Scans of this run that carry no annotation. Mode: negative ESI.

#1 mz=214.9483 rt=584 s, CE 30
{"peaks": [[77.8964, 100], [112.9842, 87], [136.9931, 94], [179.2072, 90], [186.1725, 94]]}

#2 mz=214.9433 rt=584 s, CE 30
{"peaks": [[61.8983, 19], [199.2023, 21], [213.1308, 42], [213.1432, 100]]}

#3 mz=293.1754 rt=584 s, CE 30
{"peaks": [[57.9297, 23], [113.0454, 23], [213.1267, 100], [213.1386, 45], [221.1544, 28], [236.1054, 31], [258.2525, 21]]}

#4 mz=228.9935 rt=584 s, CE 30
{"peaks": [[63.9186, 4], [68.9947, 13], [112.9845, 100], [179.9800, 4], [182.9882, 32], [199.9957, 5], [210.2123, 4], [216.8712, 4]]}

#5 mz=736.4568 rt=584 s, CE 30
{"peaks": [[59.9704, 4], [61.9271, 4], [62.0555, 6], [71.0128, 4], [96.9687, 3], [140.0108, 9], [196.0373, 5], [205.1960, 5], [253.2171, 71], [259.2428, 16], [302.8237, 11], [302.8437, 7], [303.2327, 100], [319.8313, 4], [329.2482, 5], [450.2617, 5], [483.8846, 4], [647.9582, 5]]}

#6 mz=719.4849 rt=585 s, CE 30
{"peaks": [[58.9889, 48], [77.9607, 41], [93.8622, 50], [99.9082, 49], [223.1682, 52], [233.9610, 48], [255.2323, 66], [268.0919, 48], [302.8195, 100], [302.8385, 85], [305.3569, 57], [337.9411, 48]]}

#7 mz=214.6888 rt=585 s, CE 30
{"peaks": [[57.3683, 71], [59.9898, 76], [62.0704, 100], [75.7886, 68], [100.2505, 72], [111.5822, 66], [188.5659, 65], [203.1097, 67]]}

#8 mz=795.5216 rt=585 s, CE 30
{"peaks": [[62.0696, 29], [126.1067, 26], [133.8254, 29], [164.9361, 32], [245.8820, 26], [293.8615, 26], [302.8214, 100], [302.8441, 61]]}

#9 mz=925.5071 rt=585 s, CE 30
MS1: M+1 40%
{"peaks": [[91.0302, 27], [104.9163, 20], [119.0953, 21], [214.1712, 25], [238.8670, 25], [241.0114, 32], [250.0569, 25], [289.9241, 27], [302.8302, 100], [303.9445, 24], [356.1463, 23], [407.6630, 23], [489.5786, 25], [529.6214, 26], [595.1060, 25], [612.8758, 23], [701.3384, 36], [771.1497, 31]]}

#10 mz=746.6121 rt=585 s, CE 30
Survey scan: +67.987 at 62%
{"peaks": [[53.0660, 26], [162.1335, 27], [182.1640, 23], [196.9835, 27], [283.8363, 25], [302.8332, 100], [313.8153, 26], [318.0359, 26], [467.3976, 26], [485.7509, 26], [701.0866, 33]]}

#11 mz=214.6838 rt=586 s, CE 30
{"peaks": [[55.0345, 23], [73.0881, 26], [212.9683, 81], [212.9825, 100], [212.9915, 40]]}

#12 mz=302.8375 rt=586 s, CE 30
{"peaks": [[51.2349, 34], [62.8251, 31], [63.7178, 36], [77.4562, 31], [81.5930, 29], [91.4162, 32], [97.6090, 30], [101.4245, 30], [107.3736, 33], [111.0527, 32], [177.8731, 34], [185.5582, 32], [214.4406, 35], [214.6947, 100]]}

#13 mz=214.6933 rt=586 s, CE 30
{"peaks": [[51.9381, 17], [131.9721, 19], [193.8491, 20], [199.1671, 18], [213.0973, 20], [213.1085, 100]]}

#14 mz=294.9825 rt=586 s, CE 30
{"peaks": [[54.0508, 17], [61.9685, 18], [81.8887, 16], [86.9186, 19], [112.9844, 20], [135.1659, 20], [149.9060, 22], [158.9766, 19], [213.0791, 19], [213.0893, 36], [213.1025, 100], [230.9855, 56], [272.2367, 18]]}

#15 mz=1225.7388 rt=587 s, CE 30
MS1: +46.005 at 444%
{"peaks": [[95.1307, 23], [101.0233, 43], [113.0234, 100], [161.0445, 45], [220.1042, 23], [273.1725, 24], [302.8213, 57], [302.8419, 37], [327.1678, 26], [367.2832, 26], [368.1382, 25], [539.5032, 25], [637.4733, 25], [637.9928, 23], [702.5853, 30], [728.9485, 26], [1044.8915, 30]]}

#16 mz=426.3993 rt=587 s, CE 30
{"peaks": [[55.0059, 11], [62.0481, 12], [135.1349, 14], [138.0836, 16], [173.1585, 15], [211.9838, 25], [211.9966, 100], [277.1547, 14], [302.8311, 30], [331.8543, 14]]}

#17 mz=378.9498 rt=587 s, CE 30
{"peaks": [[90.9599, 25], [90.9993, 30], [158.1028, 28], [174.9553, 37], [215.0385, 29], [215.0488, 100], [232.2676, 28], [302.8196, 26]]}

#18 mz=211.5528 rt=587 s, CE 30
{"peaks": [[89.1270, 97], [98.1158, 98], [166.1264, 96], [198.9499, 100]]}

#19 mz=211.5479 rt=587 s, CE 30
{"peaks": [[85.9980, 85], [112.3973, 79], [142.3656, 90], [154.1388, 78], [182.5239, 100], [191.1808, 84]]}

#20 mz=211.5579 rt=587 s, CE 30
{"peaks": [[50.1344, 66], [57.3637, 94], [58.2435, 78], [67.1098, 98], [67.4082, 76], [68.7996, 80], [82.8573, 84], [93.1500, 82], [93.8109, 74], [105.2610, 76], [111.9103, 100], [113.5744, 74], [145.7509, 82], [148.7560, 77], [193.8477, 81]]}

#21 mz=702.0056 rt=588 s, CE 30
{"peaks": [[68.9049, 22], [79.0019, 22], [83.9924, 21], [164.8830, 20], [166.0197, 21], [214.2621, 100], [217.0608, 26], [239.0099, 21], [316.8362, 22], [377.2355, 25], [390.3332, 21], [522.8792, 25], [595.3882, 25]]}

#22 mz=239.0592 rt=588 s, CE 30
{"peaks": [[149.9616, 12], [151.1119, 13], [195.1385, 30], [223.0282, 100], [224.8376, 12]]}

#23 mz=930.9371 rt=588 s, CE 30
{"peaks": [[69.0741, 34], [96.0587, 25], [97.0461, 26], [98.0085, 27], [230.9684, 28], [302.8152, 59], [302.8386, 100], [304.6968, 33], [378.6732, 30], [429.9273, 31], [507.5650, 29], [550.0587, 31], [585.4694, 29]]}

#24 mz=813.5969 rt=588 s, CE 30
{"peaks": [[68.9946, 19], [103.9481, 11], [112.8652, 12], [112.9844, 100], [177.0970, 12], [193.9831, 12], [223.9905, 11], [295.2515, 13], [302.8355, 60], [412.2096, 14], [442.4174, 14], [514.9412, 12], [521.6968, 14], [632.2850, 12], [640.5101, 14], [684.1044, 13], [706.3596, 13], [706.4347, 27]]}

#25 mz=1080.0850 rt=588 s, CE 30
{"peaks": [[86.1065, 22], [115.0727, 23], [246.9484, 27], [288.1379, 20], [302.8210, 100], [302.8424, 67], [439.4654, 26], [470.2817, 24], [708.7351, 54], [733.0125, 26], [983.6534, 28]]}

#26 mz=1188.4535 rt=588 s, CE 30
{"peaks": [[113.0959, 19], [210.8199, 20], [286.7624, 21], [302.8299, 100], [448.3216, 22], [460.1856, 22], [542.4881, 29], [554.5356, 28], [702.5246, 27], [911.0682, 24], [1046.7296, 25]]}

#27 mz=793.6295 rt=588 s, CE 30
{"peaks": [[62.0631, 35], [112.9847, 32], [134.9962, 26], [233.9039, 27], [255.2324, 33], [302.8284, 100], [339.0182, 30], [390.0186, 27], [506.7431, 31], [542.4166, 27], [561.0411, 30], [702.2231, 42], [715.7169, 30]]}

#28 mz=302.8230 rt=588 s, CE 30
{"peaks": [[111.9980, 18], [153.8382, 19], [212.0165, 18], [213.1774, 100], [214.1391, 19]]}

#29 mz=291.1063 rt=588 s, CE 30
{"peaks": [[62.0727, 100], [74.9770, 47], [107.1107, 50], [122.8301, 48], [166.8939, 42], [242.7584, 47]]}

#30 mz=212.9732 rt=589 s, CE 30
{"peaks": [[68.9072, 2], [118.9231, 6], [168.9886, 100], [174.0733, 2], [192.9901, 3]]}

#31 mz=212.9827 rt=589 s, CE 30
{"peaks": [[60.0318, 3], [64.9832, 3], [113.9445, 3], [118.8948, 3], [118.9232, 6], [165.1965, 3], [166.9927, 5], [168.9885, 100], [211.1275, 3]]}

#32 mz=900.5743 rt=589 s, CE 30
{"peaks": [[68.0166, 23], [115.1404, 22], [151.8910, 21], [162.0013, 21], [200.8539, 21], [299.9254, 20], [302.8277, 100], [531.9164, 25], [552.8934, 22], [578.4028, 24], [690.8748, 28]]}

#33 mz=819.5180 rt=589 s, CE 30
{"peaks": [[92.9178, 73], [97.0961, 60], [98.0256, 71], [134.1673, 55], [214.9471, 100], [226.0935, 71], [242.0627, 61], [738.7340, 86], [743.6397, 71]]}

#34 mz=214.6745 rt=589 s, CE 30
{"peaks": [[61.9909, 9], [75.0665, 10], [176.8810, 9], [211.1330, 100]]}

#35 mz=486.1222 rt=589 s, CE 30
{"peaks": [[53.0261, 18], [243.7349, 21], [293.0658, 19], [302.8238, 100], [460.5356, 23], [465.6982, 20], [471.1799, 20]]}

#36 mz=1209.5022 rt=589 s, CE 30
{"peaks": [[109.0789, 17], [195.7921, 16], [216.0657, 19], [302.8358, 100], [348.3638, 19], [573.0540, 18], [686.1150, 18], [708.9745, 37], [910.0050, 18], [1195.5837, 20]]}

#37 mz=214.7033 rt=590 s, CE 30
{"peaks": [[88.3350, 82], [95.0075, 85], [101.0681, 89], [118.3786, 100]]}

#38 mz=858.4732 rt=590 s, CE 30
{"peaks": [[78.9579, 14], [152.9949, 45], [223.0009, 19], [241.0114, 90], [242.0139, 8], [255.2326, 100], [256.2361, 56], [259.2417, 10], [260.2462, 7], [297.0383, 9], [302.8260, 7], [303.2330, 78], [304.2360, 49], [315.0468, 10], [391.2236, 16], [392.2281, 10], [553.2770, 8], [554.2802, 17]]}

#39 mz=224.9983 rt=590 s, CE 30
{"peaks": [[62.0731, 26], [70.0622, 18], [108.1192, 17], [111.0051, 100], [130.9910, 23], [143.8215, 18], [144.1309, 18], [164.8946, 27], [181.0077, 37], [220.9023, 17], [224.9986, 56]]}

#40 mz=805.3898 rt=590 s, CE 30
{"peaks": [[62.0714, 36], [302.8185, 79], [302.8401, 100], [318.9626, 46], [322.2659, 43], [357.8608, 40], [572.4219, 40], [702.3712, 47]]}

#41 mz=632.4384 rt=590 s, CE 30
{"peaks": [[61.8966, 19], [163.1366, 18], [185.9612, 20], [254.2035, 22], [300.2636, 23], [302.8288, 100], [399.3320, 18], [410.0249, 21], [483.0570, 21], [483.0938, 22], [490.4533, 22]]}

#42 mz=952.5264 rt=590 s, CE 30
{"peaks": [[81.1048, 45], [81.9069, 40], [281.2479, 76], [302.8201, 74], [302.8400, 100], [331.9030, 43], [334.7811, 46], [337.2599, 44], [394.0040, 45], [453.8260, 42], [701.4918, 74]]}

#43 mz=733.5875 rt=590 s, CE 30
{"peaks": [[78.9579, 18], [99.9927, 2], [101.9187, 1], [152.9948, 6], [168.0423, 64], [236.1562, 2], [253.2170, 3], [255.2330, 7], [256.2361, 6], [302.8272, 6], [354.8793, 2], [375.1546, 2], [471.4557, 2], [594.9384, 2], [602.4506, 2], [607.3011, 2], [673.5285, 100]]}

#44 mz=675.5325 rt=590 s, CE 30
{"peaks": [[70.0835, 35], [76.8804, 31], [82.0472, 30], [86.0231, 32], [95.8894, 33], [127.8822, 35], [168.0422, 47], [204.9962, 31], [216.0558, 32], [244.2078, 32], [275.1441, 34], [302.8343, 100], [675.5339, 63]]}

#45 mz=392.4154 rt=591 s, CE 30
{"peaks": [[61.9928, 10], [94.8645, 11], [130.8832, 12], [142.0164, 10], [177.9164, 11], [198.9912, 12], [211.7693, 100], [260.8792, 11], [272.1896, 12], [302.8288, 27], [321.1324, 13], [368.6672, 12]]}

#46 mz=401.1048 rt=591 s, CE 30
{"peaks": [[62.0537, 31], [62.0553, 39], [76.0787, 28], [83.9881, 35], [197.1320, 34], [240.3001, 31], [263.7776, 29], [302.8231, 100], [335.9593, 32], [372.9950, 30]]}

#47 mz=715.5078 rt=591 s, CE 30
{"peaks": [[62.0385, 17], [108.1205, 13], [113.0565, 11], [156.9637, 12], [247.2309, 15], [253.2171, 100], [254.2204, 60], [302.8176, 25], [302.8377, 25], [331.9946, 11], [332.9334, 16], [345.9649, 12], [348.3100, 15], [532.3179, 12], [601.0867, 13]]}

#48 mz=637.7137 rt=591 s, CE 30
{"peaks": [[61.0411, 14], [62.0074, 17], [194.0179, 13], [211.1852, 100], [211.1980, 27], [213.1189, 13], [239.0775, 14], [302.8244, 19], [556.0160, 17]]}

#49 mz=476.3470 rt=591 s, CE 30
{"peaks": [[53.9322, 10], [62.0060, 12], [195.1441, 10], [211.1669, 17], [211.1781, 100], [302.8295, 27], [303.7901, 11], [352.2386, 11], [466.8004, 11], [468.2340, 10]]}

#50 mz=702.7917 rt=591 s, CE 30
{"peaks": [[61.9663, 88], [77.8961, 86], [95.9073, 77], [148.0125, 78], [339.0106, 71], [622.2969, 100]]}

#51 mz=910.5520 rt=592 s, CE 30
{"peaks": [[75.0138, 27], [203.8183, 26], [215.0492, 100], [216.1225, 28], [272.2130, 27], [302.8365, 41], [303.8185, 29], [403.2430, 33], [471.9893, 30], [700.8689, 34], [784.5778, 36], [818.7441, 39], [899.8843, 34]]}

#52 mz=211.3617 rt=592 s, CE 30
{"peaks": [[51.7525, 65], [61.2363, 68], [61.3860, 75], [67.0245, 73], [69.5843, 60], [73.8580, 68], [75.4972, 66], [112.9844, 100], [155.3255, 84], [171.6881, 74], [172.0325, 75], [183.6420, 76]]}

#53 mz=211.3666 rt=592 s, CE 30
{"peaks": [[51.6303, 34], [54.0369, 39], [87.6505, 37], [89.1504, 37], [112.9845, 100], [135.3216, 38], [166.4789, 38], [198.9104, 38]]}

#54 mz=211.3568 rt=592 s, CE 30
{"peaks": [[52.6718, 38], [104.5921, 43], [112.9846, 100], [114.3848, 42], [151.4388, 41], [158.1871, 40]]}

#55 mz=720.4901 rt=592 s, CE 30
{"peaks": [[61.9513, 26], [82.9058, 23], [215.0457, 80], [227.2014, 100], [228.2040, 38], [234.8858, 22], [253.2191, 29], [282.2517, 46]]}

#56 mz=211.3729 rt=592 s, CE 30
{"peaks": [[62.0641, 100], [67.8296, 56], [112.2671, 64], [154.4626, 58], [191.6760, 67]]}

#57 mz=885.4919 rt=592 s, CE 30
{"peaks": [[78.9579, 28], [152.9946, 49], [223.0008, 25], [241.0115, 100], [242.0150, 25], [243.0169, 18], [259.0220, 13], [259.2429, 13], [281.2485, 82], [282.2518, 83], [283.2548, 22], [302.8344, 38], [303.2324, 64], [304.2361, 66], [305.2397, 29], [417.2424, 16], [418.2448, 13], [703.7524, 16]]}

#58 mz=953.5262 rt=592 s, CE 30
{"peaks": [[299.9421, 29], [302.8169, 61], [302.8380, 100], [509.9112, 30], [604.3798, 29], [684.9485, 33], [703.8111, 52], [728.9619, 32], [734.0677, 31], [910.1567, 33]]}

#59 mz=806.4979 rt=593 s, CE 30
{"peaks": [[60.0100, 24], [103.0078, 22], [116.1570, 29], [148.1521, 25], [152.9951, 70], [153.0117, 25], [158.0733, 22], [211.2561, 24], [255.2332, 100], [302.8199, 89], [302.8419, 84], [704.6299, 52]]}

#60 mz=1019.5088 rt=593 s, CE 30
{"peaks": [[116.9330, 29], [241.0118, 43], [281.2477, 37], [302.8237, 100], [362.1907, 33], [376.4570, 31], [480.5531, 29], [498.0388, 29], [527.3441, 34], [538.4600, 35], [616.9424, 30], [701.7542, 46], [800.0362, 29], [818.0312, 29], [828.6199, 35], [876.8210, 38], [920.3436, 40], [979.7156, 35]]}

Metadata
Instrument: Thermo Q Exactive HF-X Orbitrap
Method: data-dependent MS2, negative mode
Run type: pooled QC
This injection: chromatography: Reversed phase; Thermo Accucore C30 (150 x 2.1mm,2.6um); material: Hep3B Cells
Data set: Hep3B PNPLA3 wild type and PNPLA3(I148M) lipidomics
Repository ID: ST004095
